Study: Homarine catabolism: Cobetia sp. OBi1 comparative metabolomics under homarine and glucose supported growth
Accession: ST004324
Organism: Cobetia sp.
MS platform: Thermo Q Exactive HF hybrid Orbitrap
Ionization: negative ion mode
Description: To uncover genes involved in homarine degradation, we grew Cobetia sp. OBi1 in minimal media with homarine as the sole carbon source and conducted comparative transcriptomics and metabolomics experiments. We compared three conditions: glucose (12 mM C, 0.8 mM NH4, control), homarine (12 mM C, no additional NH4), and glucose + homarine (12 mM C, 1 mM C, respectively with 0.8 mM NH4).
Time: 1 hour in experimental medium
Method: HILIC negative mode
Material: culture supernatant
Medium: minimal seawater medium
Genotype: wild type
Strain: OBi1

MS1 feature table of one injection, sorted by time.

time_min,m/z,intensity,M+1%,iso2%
21.73,311.170,6.6e4,-,-
21.76,172.007,1.6e5,-,-
21.78,115.003,7.1e4,-,-
21.79,143.071,8.0e4,-,-
21.81,125.071,8.3e4,-,-
21.81,82.960,7.4e4,-,-
21.81,118.004,6.0e4,-,-
21.83,152.035,1.1e5,-,-
21.83,189.041,7.5e4,-,-
21.83,167.046,6.9e4,-,-
21.83,296.881,5.5e4,-,-
21.83,109.003,5.1e4,-,-
21.84,283.630,5.9e4,-,-
21.84,154.025,5.3e4,-,-
21.86,227.058,1.5e5,-,-
21.86,96.045,5.9e4,-,-
21.87,111.019,4.5e5,-,-
21.87,123.019,2.4e5,-,-
21.87,100.039,1.9e5,-,-
21.87,164.082,1.7e5,-,-
21.87,110.024,1.6e5,-,-
21.87,157.011,1.6e5,-,-
21.87,255.100,1.1e5,-,-
21.87,190.062,1.0e5,-,-
21.87,244.084,8.5e4,-,-
21.87,165.041,8.2e4,-,-
21.87,113.024,6.4e4,-,-
21.87,149.083,6.0e4,-,-
21.89,93.008,5.0e5,-,-
21.89,133.040,4.3e5,-,-
21.89,137.035,4.1e5,-,-
21.89,119.024,3.9e5,-,-
21.89,161.046,3.6e5,-,-
21.89,84.008,2.9e5,-,-
21.89,116.025,2.8e5,-,-
21.89,89.013,2.3e5,-,-
21.89,172.051,1.2e5,-,-
21.89,158.016,1.1e5,-,-
21.89,119.035,1.0e5,-,-
21.89,143.036,9.5e4,-,-
21.89,196.935,9.1e4,-,-
21.89,178.073,7.6e4,-,-
21.89,80.024,6.9e4,-,-
21.89,160.070,6.8e4,-,-
21.89,214.934,6.4e4,-,-
21.90,171.139,1.6e5,-,-
21.90,112.985,8.4e4,-,-
21.92,124.051,4.7e5,-,-
21.92,159.011,9.4e4,-,-
21.92,99.055,8.0e4,-,-
21.95,103.039,6.7e4,-,-
21.97,141.030,1.3e5,-,-
21.97,227.113,9.3e4,-,-
21.97,224.039,8.5e4,-,-
